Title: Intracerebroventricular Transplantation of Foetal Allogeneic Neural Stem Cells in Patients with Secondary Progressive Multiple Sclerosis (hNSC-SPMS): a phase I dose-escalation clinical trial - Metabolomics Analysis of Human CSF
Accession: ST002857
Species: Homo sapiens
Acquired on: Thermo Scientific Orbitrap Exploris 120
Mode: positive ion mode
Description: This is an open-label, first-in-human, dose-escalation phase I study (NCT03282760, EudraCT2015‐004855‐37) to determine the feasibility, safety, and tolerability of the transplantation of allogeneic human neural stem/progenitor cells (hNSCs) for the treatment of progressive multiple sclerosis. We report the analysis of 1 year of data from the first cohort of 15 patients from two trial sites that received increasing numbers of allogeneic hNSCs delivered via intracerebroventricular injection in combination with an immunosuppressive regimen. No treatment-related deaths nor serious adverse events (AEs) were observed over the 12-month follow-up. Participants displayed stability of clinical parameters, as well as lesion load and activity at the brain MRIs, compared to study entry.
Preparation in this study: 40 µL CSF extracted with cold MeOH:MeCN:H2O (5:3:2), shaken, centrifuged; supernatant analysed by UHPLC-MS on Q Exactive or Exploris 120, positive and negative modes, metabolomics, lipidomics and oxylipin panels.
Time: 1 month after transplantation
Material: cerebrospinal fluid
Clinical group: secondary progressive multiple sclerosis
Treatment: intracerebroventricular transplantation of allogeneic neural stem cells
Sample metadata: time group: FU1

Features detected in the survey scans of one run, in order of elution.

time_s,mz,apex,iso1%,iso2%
42,579.171,1.8e5,45,-
42,505.153,1.6e5,-,-
42,412.036,1.1e5,-,-
42,267.059,7.7e5,-,-
42,143.082,7.7e5,-,-
42,177.039,6.9e5,-,-
42,244.079,5.1e5,-,-
42,417.061,4.1e5,-,-
42,270.958,4.1e5,-,-
42,125.071,4.0e5,-,-
42,497.002,3.9e5,-,-
42,224.128,3.7e5,-,-
42,314.085,3.5e5,-,-
42,257.074,3.2e5,-,-
42,213.000,3.1e5,-,-
42,256.093,3.1e5,-,-
42,338.921,3.0e5,-,-
42,189.073,2.9e5,-,-
42,226.045,2.8e5,-,-
42,371.167,2.7e5,-,-
42,278.962,2.7e5,-,-
42,274.954,2.6e5,-,-
42,283.140,2.3e5,-,-
42,131.118,2.1e5,-,-
42,251.014,1.9e5,-,-
42,233.113,1.9e5,-,-
42,200.176,1.9e5,-,-
42,150.998,1.8e5,-,-
42,289.041,1.8e5,-,-
42,192.024,1.6e5,-,-
42,332.913,1.6e5,-,-
42,190.071,1.5e5,-,-
42,172.133,1.4e5,-,-
42,129.054,1.0e5,-,-
42,264.899,1.0e5,-,-
42,190.993,6.4e4,-,-
42,159.028,7.5e5,-,-
42,165.055,7.5e5,-,-
42,232.154,7.3e5,-,-
42,252.972,7.2e5,-,-
42,148.982,6.6e5,-,-
42,276.144,5.9e5,-,-
42,148.043,5.7e5,-,-
42,211.069,4.7e5,-,-
42,153.066,4.5e5,-,-
42,245.077,4.4e5,-,-
42,148.060,4.3e5,-,-
42,349.062,3.6e5,-,-
42,405.049,3.4e5,-,-
42,291.070,3.2e5,-,-
42,137.046,3.2e5,-,-
42,194.117,3.0e5,-,-
42,218.988,2.8e5,-,-
42,152.047,2.7e5,-,-
42,274.092,2.4e5,-,-
42,151.096,2.3e5,-,-
42,175.048,2.2e5,-,-
42,94.065,2.1e5,-,-
42,102.128,2.1e5,-,-
42,231.972,2.0e5,-,-
42,148.097,2.0e5,-,-
42,427.031,2.0e5,-,-
42,115.050,1.9e5,-,-
42,387.004,1.7e5,-,-
42,186.112,1.6e5,-,-
42,159.113,1.6e5,-,-
42,248.976,1.6e5,-,-
42,176.066,1.5e5,-,-
42,146.081,1.4e5,-,-
42,165.013,1.4e5,-,-
42,263.016,1.3e5,-,-
42,186.076,1.3e5,-,-
42,106.050,1.2e5,-,-
42,272.955,1.2e5,-,-
42,277.032,1.2e5,-,-
42,152.071,1.2e5,-,-
42,108.081,1.1e5,-,-
42,113.035,1.1e5,-,-
42,374.117,9.7e4,-,-
42,234.025,8.1e4,-,-
42,292.103,6.4e4,-,-
43,135.003,6.1e5,-,-
43,250.038,6.0e5,-,-
43,242.982,2.9e5,-,-
43,102.055,2.6e5,-,-
43,180.069,1.5e5,-,-
43,272.020,1.4e5,-,-
43,128.071,1.4e5,-,-
43,170.025,1.2e5,-,-
43,124.039,9.3e4,-,-
43,132.987,5.3e5,-,-
43,171.149,2.1e5,-,-
43,299.258,1.8e5,-,-
43,210.050,1.6e5,-,-
43,297.242,1.2e5,-,-
43,143.034,1.0e5,-,-
43,294.002,1.0e5,-,-
43,373.025,9.6e4,-,-
43,265.023,8.6e4,-,-
43,308.879,6.7e4,-,-
43,310.876,5.6e4,-,-
43,649.125,4.9e4,-,-
43,140.068,6.6e5,-,-
43,477.146,3.0e5,-,-
43,343.212,2.9e5,-,-
43,156.042,9.6e4,-,-
43,233.982,8.9e4,-,-
43,384.120,7.8e4,-,-
43,616.947,7.4e4,-,-
43,296.926,6.4e4,-,-
43,479.143,6.4e4,-,-
43,552.802,6.2e4,-,-
43,364.916,5.9e4,-,-
43,498.837,4.7e4,-,-
43,312.782,1.1e5,-,-
43,441.189,7.7e4,-,-
43,490.652,5.8e4,-,-
43,260.815,5.8e4,-,-
44,265.998,1.5e5,-,-
44,285.242,1.1e5,-,-
44,247.115,1.1e5,-,-
44,432.694,1.0e5,-,-
44,370.741,9.0e4,-,-
44,230.021,7.6e4,-,-
44,405.107,6.5e4,-,-
44,324.808,5.2e4,-,-
44,170.970,4.9e4,-,-
44,612.757,4.6e4,-,-
44,575.105,7.2e4,-,-
44,376.732,6.4e4,-,-
44,488.655,5.3e4,-,-
44,434.691,5.0e4,-,-
44,491.162,4.8e4,-,-
44,593.158,1.7e5,50,-
44,478.146,9.8e4,-,-
44,240.181,6.2e4,-,-
44,187.126,5.4e4,-,-
45,239.149,3.0e5,13,-
45,188.071,8.3e4,-,-
45,582.207,6.3e4,37,-
45,185.128,1.3e5,-,-
45,205.097,9.7e4,-,-
46,147.003,1.1e5,-,-
46,204.961,6.0e4,-,-
47,258.980,3.5e5,6,-
47,316.939,1.4e5,-,-
47,318.936,5.8e4,-,-
47,149.940,5.4e4,-,-
47,203.975,5.3e4,-,-
47,252.972,4.9e4,-,-
48,172.956,3.5e5,-,-
48,174.957,1.2e5,-,-
48,174.953,1.1e5,-,-
48,131.930,6.7e4,-,-
49,175.955,5.8e4,-,-
49,105.520,5.2e4,-,-
49,167.013,5.0e4,-,-
49,82.537,7.2e5,-,-
49,94.045,2.1e5,-,-
49,73.532,1.4e5,-,-
49,127.979,5.8e4,-,-
49,90.008,5.5e4,-,-
50,143.040,5.2e4,-,-
50,182.029,4.6e4,-,-
50,158.998,6.1e4,-,-
50,177.008,5.4e4,-,-
50,134.039,5.1e4,-,-
51,99.014,9.8e4,-,-
51,177.039,7.4e4,-,-
51,162.993,6.3e4,-,-
52,149.956,8.8e4,-,-
52,173.977,4.6e4,-,-
52,190.988,2.3e5,-,-
52,170.982,1.3e5,-,-
52,185.983,1.2e5,-,-
52,186.009,6.5e4,-,-
52,303.884,5.4e4,-,-
52,191.983,5.3e4,-,-
52,126.972,1.6e5,-,-
52,164.920,5.5e4,-,-
53,128.951,1.6e5,-,-
53,169.977,1.0e5,-,-
53,186.993,9.0e4,-,-
53,141.959,3.8e5,-,-
53,204.123,3.1e5,-,-
53,144.957,6.4e4,-,-
53,140.996,4.9e4,-,-
53,186.956,1.2e5,-,-
53,135.003,8.9e4,-,-
54,140.987,2.2e5,-,-
54,230.982,2.1e5,-,-
54,137.988,1.3e5,-,-
54,133.050,1.0e5,-,-
54,211.069,8.0e4,-,-
54,245.027,6.3e4,-,-
54,143.959,4.8e4,-,-
54,166.072,2.0e5,-,-
54,207.967,4.9e4,-,-
54,147.029,7.8e5,-,-
54,137.046,7.4e5,-,-
54,236.998,6.4e5,6,-
54,440.981,5.7e5,-,-
54,193.034,5.6e5,-,-
54,212.008,5.5e5,-,-
54,148.043,5.1e5,-,-
54,233.982,4.9e5,7,-
54,157.013,4.1e5,-,-
54,429.025,3.9e5,-,-
54,159.028,3.6e5,-,-
54,409.020,3.4e5,-,-
54,247.129,3.1e5,-,-
54,139.003,2.8e5,-,-
54,262.129,2.5e5,-,-
54,291.976,2.5e5,-,-
54,145.513,2.3e5,-,-
54,229.155,2.1e5,-,-
54,133.032,2.1e5,-,-
54,290.978,2.1e5,-,-
54,204.019,1.9e5,-,-
54,435.977,1.7e5,-,-
54,415.965,1.3e5,-,-
54,157.021,1.2e5,-,-
54,224.128,1.1e5,-,-
54,328.983,9.3e4,-,-
54,261.009,9.2e4,-,-
54,275.009,8.9e4,-,-
54,256.030,8.9e4,-,-
54,137.524,8.2e4,-,-
54,291.951,8.2e4,-,-
54,459.955,7.8e4,-,-
54,476.322,7.6e4,-,-
54,334.966,7.6e4,-,-
54,262.998,6.6e4,-,-
54,333.982,5.8e4,-,-
54,284.134,5.5e4,-,-
54,281.922,5.2e4,-,-
54,252.972,5.1e4,-,-
54,272.008,4.9e4,-,-
54,153.041,8.0e5,16,-
54,297.082,3.5e5,6,-
54,464.130,2.9e5,-,-
54,113.035,2.7e5,-,-
54,152.047,2.4e5,-,-
54,241.155,2.2e5,-,-
54,129.052,2.1e5,-,-
54,291.988,1.6e5,-,-
54,245.077,1.5e5,-,-
54,205.029,1.5e5,-,-
54,307.024,1.2e5,-,-
54,154.518,1.1e5,-,-
54,125.071,1.0e5,-,-
54,201.956,1.0e5,-,-
54,423.008,8.9e4,-,-
54,225.060,8.8e4,-,-
54,251.993,8.1e4,-,-
54,285.985,8.1e4,-,-
54,261.144,8.1e4,-,-
54,205.987,6.8e4,-,-
54,174.034,6.7e4,-,-
54,451.007,6.1e4,-,-
54,202.029,6.1e4,-,-
54,170.081,5.6e4,-,-
54,149.032,5.2e4,-,-
54,261.988,4.9e4,-,-
54,107.040,4.8e4,-,-
54,143.082,4.7e4,-,-
55,223.064,7.7e5,-,-
55,74.096,7.3e5,-,-
55,84.045,5.6e5,-,-
55,250.038,5.3e5,11,-
55,119.086,4.7e5,-,-
55,74.060,4.6e5,-,-
55,177.102,2.5e5,-,-
55,219.966,2.2e5,-,-
55,159.969,1.6e5,-,-
55,224.063,1.2e5,-,-
55,115.039,1.1e5,-,-
55,667.177,1.0e5,-,-
55,303.253,1.0e5,-,-
55,240.987,9.6e4,-,-
55,99.044,8.0e4,-,-
55,76.039,7.7e4,-,-
55,298.082,7.4e4,-,-
55,146.053,7.0e4,-,-
55,595.137,6.4e4,-,-
55,120.066,5.9e4,-,-
55,87.044,5.6e4,-,-
55,83.086,4.6e4,-,-
55,261.058,4.7e5,9,-
55,136.076,2.9e5,-,-
55,171.113,1.9e5,-,-
55,184.058,1.7e5,-,-
55,162.076,1.6e5,-,-
55,147.044,1.6e5,-,-
55,116.071,1.4e5,-,-
55,353.266,1.0e5,-,-
55,268.104,1.0e5,-,-
55,123.044,9.9e4,-,-
55,119.049,6.7e4,-,-
55,154.047,1.3e5,-,-
55,114.055,1.3e5,-,-
55,229.032,1.2e5,-,-
55,140.068,9.2e4,-,-
55,86.060,8.6e4,-,-
55,221.045,8.5e4,-,-
55,71.029,6.7e4,-,-
56,205.064,5.2e5,8,-
56,99.014,1.2e5,-,-
56,556.173,5.5e4,-,-
56,199.063,8.8e4,-,-
56,191.055,4.9e4,-,-
56,305.098,5.3e5,13,-
56,327.080,3.0e5,15,-
57,148.060,1.0e5,-,-
57,448.291,1.2e5,-,-
57,170.982,1.1e5,-,-
57,389.112,1.4e5,-,-
57,90.008,7.1e4,-,-
57,332.288,3.6e5,-,-
57,190.988,2.5e5,-,-
58,142.966,1.1e5,-,-
58,214.004,9.9e4,-,-
58,485.812,7.6e4,-,-
58,261.131,4.8e4,-,-
58,126.972,1.7e5,-,-
58,173.980,8.2e4,-,-
59,99.014,1.1e5,-,-
59,136.062,8.6e4,-,-
59,155.003,7.8e4,-,-
59,467.801,7.8e4,-,-
59,120.081,2.5e5,7,-
60,99.014,1.4e5,-,-
60,101.012,5.5e4,-,-
61,313.274,7.1e5,-,-
61,341.305,1.0e5,-,-
61,360.319,7.1e4,-,-
61,132.066,1.2e5,-,-
61,154.050,4.6e4,-,-
62,327.253,5.5e4,-,-
62,99.014,1.4e5,-,-
62,369.352,6.3e4,-,-
62,110.522,4.7e4,-,-
62,90.055,9.6e4,-,-
62,221.982,7.7e4,-,-
63,359.316,2.9e5,-,-
63,244.998,1.4e5,-,-
63,129.066,1.0e5,-,-
63,203.972,7.9e4,-,-
63,218.139,7.8e4,-,-
64,99.014,1.5e5,-,-
64,151.097,1.9e5,-,-
64,168.063,6.9e4,-,-
64,374.097,6.3e4,-,-
64,537.150,7.5e4,-,-
64,271.093,5.1e4,-,-
65,153.066,3.9e5,-,-
65,160.097,6.7e4,-,-
65,90.008,7.9e4,-,-
65,110.522,5.9e4,-,-
66,373.098,3.2e5,-,-
66,99.014,1.5e5,-,-
66,480.157,8.0e4,33,-
67,167.055,1.8e5,-,-
67,233.980,6.4e4,-,-
67,90.008,9.3e4,-,-
67,91.028,6.7e4,-,-
67,194.042,5.9e4,-,-
67,230.988,5.5e4,-,-
67,204.985,1.5e5,-,-
67,250.991,9.9e4,-,-
67,207.972,6.8e4,-,-
68,209.964,1.2e5,-,-
68,204.027,1.0e5,-,-
68,176.032,5.7e4,-,-
68,110.522,5.7e4,-,-
68,217.957,2.6e5,-,-
68,116.053,1.9e5,-,-
68,189.962,9.6e4,-,-
68,113.528,5.0e4,-,-
69,230.985,6.6e4,-,-
69,99.531,1.3e5,-,-
70,100.510,8.1e5,-,-
70,90.008,7.3e4,-,-
70,90.507,3.9e5,-,-
70,91.006,1.8e5,-,-
71,101.509,1.1e5,-,-
71,244.998,1.0e5,-,-
71,90.008,6.7e4,-,-
72,100.011,6.1e5,-,-
73,70.013,1.5e5,-,-
73,155.003,1.0e5,-,-
73,90.008,7.6e4,-,-
73,630.192,5.1e4,-,-
73,147.055,9.2e4,-,-
73,217.003,6.1e4,-,-
74,355.070,1.3e5,-,-
74,131.974,1.2e5,-,-
74,255.232,1.9e5,-,-
74,91.505,1.5e5,-,-
74,259.154,5.0e4,-,-
